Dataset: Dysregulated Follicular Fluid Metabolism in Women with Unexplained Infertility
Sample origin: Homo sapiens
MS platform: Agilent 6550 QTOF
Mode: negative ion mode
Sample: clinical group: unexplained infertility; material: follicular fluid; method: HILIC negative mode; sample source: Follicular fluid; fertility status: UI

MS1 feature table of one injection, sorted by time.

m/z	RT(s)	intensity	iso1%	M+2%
264.9917	1337	5.0e2	-	-
176.8257	1337	4.5e2	-	-
257.0702	1337	4.5e2	-	-
161.9479	1337	3.4e2	-	-
192.9916	1339	3.7e2	-	-
180.9738	1340	7.6e2	-	-
182.9284	1340	6.5e2	-	-
317.0988	1340	4.6e2	-	-
172.9247	1340	4.3e2	-	-
181.8345	1341	4.8e2	-	-
206.9758	1341	4.5e2	-	-
261.8137	1341	4.3e2	-	-
146.9374	1341	3.9e2	-	-
314.8767	1341	2.9e2	-	-
154.9735	1342	5.8e2	-	-
306.9378	1343	4.6e2	-	-
121.0293	1343	3.5e2	-	-
315.8298	1344	6.9e2	-	-
126.9023	1344	4.6e2	-	-
150.9815	1344	3.7e2	-	-
146.0254	1344	3.6e2	-	-
268.8002	1344	3.3e2	-	-
123.9017	1345	3.2e2	-	-
256.7698	1345	2.9e2	-	-
223.8391	1346	1.3e3	-	-
256.9562	1346	7.8e2	-	-
182.9884	1346	3.3e2	-	-
152.8850	1347	4.8e2	-	-
138.9193	1349	8.2e2	-	-
303.0480	1349	8.1e2	-	-
182.9564	1349	7.4e2	-	-
136.9313	1349	5.2e2	-	-
216.9658	1349	3.8e2	-	-
258.8176	1349	3.5e2	-	-
154.9937	1349	2.8e2	-	-
196.9106	1350	8.6e2	-	-
134.8936	1350	4.7e2	-	-
203.8445	1350	3.7e2	-	-
356.9953	1350	2.7e2	-	-
143.8653	1351	8.4e2	-	-
132.8853	1351	6.0e2	-	-
263.8510	1351	5.9e2	-	-
165.8417	1351	5.1e2	-	-
317.0947	1351	4.3e2	-	-
150.9451	1351	3.1e2	-	-
146.9620	1352	4.3e2	-	-
156.9562	1352	4.2e2	-	-
215.8682	1353	9.6e2	-	-
248.9763	1353	4.8e2	-	-
230.8468	1353	4.5e2	-	-
264.7836	1353	3.6e2	-	-
119.9143	1354	2.7e2	-	-
260.7871	1355	3.7e2	-	-
217.8513	1356	6.1e2	-	-
145.9309	1356	5.6e2	-	-
209.0266	1356	4.9e2	-	-
155.8689	1357	3.2e2	-	-
232.9210	1357	3.1e2	-	-
220.8459	1360	8.5e2	-	-
228.9601	1360	7.0e2	-	-
261.8154	1360	4.7e2	-	-
171.0188	1362	5.0e2	-	-
220.9271	1362	4.0e2	-	-
126.8804	1362	3.8e2	-	-
198.9408	1362	3.2e2	-	-
296.9964	1362	2.7e2	-	-
183.9117	1368	6.9e2	-	-
133.0125	1368	6.7e2	-	-
267.8467	1368	5.2e2	-	-
263.8502	1368	5.0e2	-	-
154.9927	1368	3.7e2	-	-
144.9647	1372	6.5e2	-	-
223.8379	1374	1.2e3	-	-
115.0394	1374	5.3e2	-	-
110.9052	1374	4.7e2	-	-
260.7873	1374	3.2e2	-	-
172.9575	1375	3.9e2	-	-
246.9258	1376	6.0e2	-	-
249.0365	1377	4.1e2	-	-
